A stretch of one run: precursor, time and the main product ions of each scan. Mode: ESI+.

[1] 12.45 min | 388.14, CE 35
msms = [(370.23,3),(344.24,100),(302.28,4),(209.03,3),(140.07,5),(122.07,9)]

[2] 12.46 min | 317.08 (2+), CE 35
msms = [(557.15,4),(556.30,3),(543.29,7),(542.37,4),(504.23,6),(503.13,56),(502.19,34),(501.41,5),(485.32,3),(427.30,5),(413.18,6),(399.06,3),(374.26,9),(373.17,96),(372.20,42),(371.52,5),(325.21,3),(308.75,6),(307.99,78),(299.20,10),(298.53,4),(284.95,44),(279.04,17),(276.04,8),(273.18,3),(272.09,4),(252.73,3),(251.94,73),(243.18,11),(242.54,7),(233.21,3),(192.84,4),(155.12,5),(132.09,3),(131.01,100),(130.02,10)]

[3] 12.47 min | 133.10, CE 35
msms = [(88.08,3),(87.04,100),(86.14,24)]

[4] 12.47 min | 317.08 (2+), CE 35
msms = [(557.35,4),(556.22,4),(543.29,5),(542.51,5),(504.24,4),(503.19,60),(502.18,31),(501.17,2),(485.16,3),(427.25,4),(426.09,3),(413.23,7),(374.19,5),(373.20,96),(372.18,46),(371.16,4),(325.15,2),(308.78,2),(307.98,100),(299.25,5),(298.58,3),(285.22,26),(284.56,15),(279.28,15),(278.63,7),(275.87,9),(271.59,2),(259.07,2),(251.92,85),(242.93,19),(233.28,3),(192.83,3),(155.22,2),(132.11,3),(131.03,94),(130.03,11)]

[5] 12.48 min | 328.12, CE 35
msms = [(310.75,100),(309.35,4),(293.06,31),(248.95,69),(231.09,2),(166.11,18)]

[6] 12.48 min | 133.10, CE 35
msms = [(122.44,3),(116.06,4),(113.50,3),(88.01,100),(87.12,24)]

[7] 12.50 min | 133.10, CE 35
msms = [(88.01,5),(87.02,100),(86.13,21)]

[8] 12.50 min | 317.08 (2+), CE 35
msms = [(557.24,4),(556.24,4),(543.21,7),(542.18,5),(504.14,4),(503.23,58),(502.21,35),(501.12,2),(485.25,4),(484.38,2),(427.27,6),(413.17,5),(412.12,4),(399.05,2),(374.22,11),(373.21,97),(372.18,42),(371.49,5),(325.06,4),(308.76,7),(308.02,92),(299.31,4),(285.83,3),(284.93,39),(279.01,18),(276.03,10),(270.35,3),(259.26,2),(252.81,3),(251.96,76),(242.94,20),(233.27,3),(155.27,3),(132.09,4),(131.08,100),(130.07,10)]

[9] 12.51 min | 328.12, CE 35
msms = [(310.79,100),(293.07,33),(275.17,3),(249.07,50),(248.45,5),(166.12,8)]

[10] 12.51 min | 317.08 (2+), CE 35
msms = [(557.15,5),(544.29,3),(543.15,7),(505.29,2),(504.20,11),(503.19,70),(502.11,12),(485.11,4),(427.20,6),(414.15,2),(413.18,7),(399.13,4),(375.16,4),(374.22,24),(373.18,100),(372.39,18),(325.17,2),(308.78,30),(308.10,60),(299.16,6),(285.18,38),(279.74,4),(279.11,16),(276.66,2),(275.95,6),(272.24,3),(270.08,2),(252.25,81),(243.23,16),(234.14,2),(233.05,3),(193.18,3),(155.08,3),(132.01,8),(131.03,90),(130.25,7)]

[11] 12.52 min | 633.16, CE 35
msms = [(615.24,19),(614.38,5),(504.34,3),(503.22,100),(502.33,26),(485.27,6),(374.24,4),(373.13,90),(372.18,12)]

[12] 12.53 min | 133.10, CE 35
msms = [(88.10,5),(87.02,100),(86.02,20)]

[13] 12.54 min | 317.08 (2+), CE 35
msms = [(557.20,6),(543.23,7),(542.12,4),(504.17,4),(503.21,52),(502.25,37),(501.26,4),(485.29,2),(484.15,2),(427.19,5),(413.26,7),(412.24,3),(399.24,3),(374.17,8),(373.20,99),(372.18,44),(371.33,4),(325.21,3),(308.27,59),(307.62,39),(299.25,5),(284.96,43),(278.94,21),(275.96,11),(272.29,2),(271.52,3),(252.63,3),(251.92,79),(245.16,2),(242.93,14),(233.08,3),(193.11,2),(155.12,3),(132.12,2),(131.00,100),(130.16,11)]

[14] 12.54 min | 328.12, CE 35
msms = [(310.94,100),(310.33,22),(292.98,45),(275.15,5),(249.00,40),(166.08,3)]

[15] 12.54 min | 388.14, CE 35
msms = [(344.24,100),(302.22,4),(140.14,2),(122.09,6)]

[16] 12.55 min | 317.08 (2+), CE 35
msms = [(557.29,4),(544.33,3),(543.29,6),(505.28,3),(504.31,14),(503.23,68),(502.29,12),(485.18,3),(427.26,5),(413.15,7),(399.21,3),(375.20,6),(374.15,21),(373.17,100),(372.25,15),(325.11,2),(309.30,4),(308.26,80),(299.15,12),(285.77,7),(285.02,30),(279.90,3),(279.14,11),(276.83,2),(276.04,8),(273.36,2),(252.79,13),(252.05,57),(243.78,3),(243.02,16),(233.23,3),(193.17,3),(155.20,6),(132.13,7),(131.09,91),(130.06,5)]

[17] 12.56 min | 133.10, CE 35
msms = [(87.98,5),(87.07,100),(86.05,20)]

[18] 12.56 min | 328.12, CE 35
msms = [(310.88,100),(292.98,38),(275.11,5),(249.14,11)]

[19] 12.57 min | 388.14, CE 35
msms = [(344.22,100),(302.23,5),(122.16,6)]

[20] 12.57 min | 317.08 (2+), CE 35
msms = [(557.23,5),(543.25,7),(542.22,4),(504.30,3),(503.22,57),(502.17,37),(501.21,8),(485.21,3),(427.32,5),(413.24,7),(412.28,4),(374.24,5),(373.20,96),(372.17,50),(371.14,6),(308.82,4),(307.95,100),(299.28,11),(298.60,6),(284.86,38),(278.91,18),(275.89,11),(273.22,4),(272.11,3),(271.03,2),(269.87,3),(255.14,3),(252.21,44),(251.58,34),(243.20,11),(242.55,8),(233.15,4),(155.09,6),(154.12,2),(131.03,98),(130.03,13)]

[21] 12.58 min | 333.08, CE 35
msms = [(289.17,100),(271.13,6),(247.20,6),(227.13,2),(171.06,4)]

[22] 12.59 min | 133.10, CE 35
msms = [(88.12,5),(87.03,100),(86.03,21)]

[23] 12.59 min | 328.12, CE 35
msms = [(310.90,100),(292.99,42),(275.21,6),(249.02,5)]

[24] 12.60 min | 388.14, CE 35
msms = [(344.26,100),(302.23,5),(122.12,6)]

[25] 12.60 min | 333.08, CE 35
msms = [(289.15,100),(271.15,5),(247.20,6),(227.17,2),(171.20,4)]

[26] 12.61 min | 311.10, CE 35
msms = [(292.99,100),(275.04,24),(229.21,2)]

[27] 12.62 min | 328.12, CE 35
msms = [(310.91,100),(292.96,37),(275.14,5)]

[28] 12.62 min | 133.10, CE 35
msms = [(87.01,100)]

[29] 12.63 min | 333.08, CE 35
msms = [(289.16,100),(271.16,5),(247.21,6),(171.03,5)]

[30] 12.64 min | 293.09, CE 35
msms = [(275.07,100),(257.25,3),(247.07,7),(231.07,11),(179.31,5),(178.13,2),(171.17,3),(161.14,2),(127.10,3)]

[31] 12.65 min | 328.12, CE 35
msms = [(310.92,100),(293.01,38),(275.14,5)]

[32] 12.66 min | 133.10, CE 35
msms = [(87.00,100)]

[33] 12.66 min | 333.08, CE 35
msms = [(289.18,100),(271.26,5),(247.12,5),(171.09,6)]

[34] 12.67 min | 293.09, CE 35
msms = [(275.10,100),(257.20,3),(247.09,5),(231.07,10),(179.14,5),(170.97,3),(127.13,4)]

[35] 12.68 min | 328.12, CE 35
msms = [(310.87,100),(293.01,37),(275.10,5),(249.13,2),(166.16,2)]

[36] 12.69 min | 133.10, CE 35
msms = [(87.04,100)]

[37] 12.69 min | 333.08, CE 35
msms = [(289.13,100),(271.16,5),(247.14,4),(227.16,2),(171.11,10)]

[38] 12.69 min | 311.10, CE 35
msms = [(292.93,100),(275.08,25),(249.04,3),(229.17,3)]

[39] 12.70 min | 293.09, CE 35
msms = [(275.11,100),(257.22,2),(247.11,5),(231.21,9),(179.25,3),(171.14,3),(127.02,4)]

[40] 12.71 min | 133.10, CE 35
msms = [(88.00,5),(87.06,100),(86.29,28)]

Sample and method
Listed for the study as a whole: Medicago truncatula, blank sample
MS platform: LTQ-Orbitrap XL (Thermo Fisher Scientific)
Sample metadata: tissue: shoot; treatment: 15N-labeled; organism: Medicago truncatula
Dataset: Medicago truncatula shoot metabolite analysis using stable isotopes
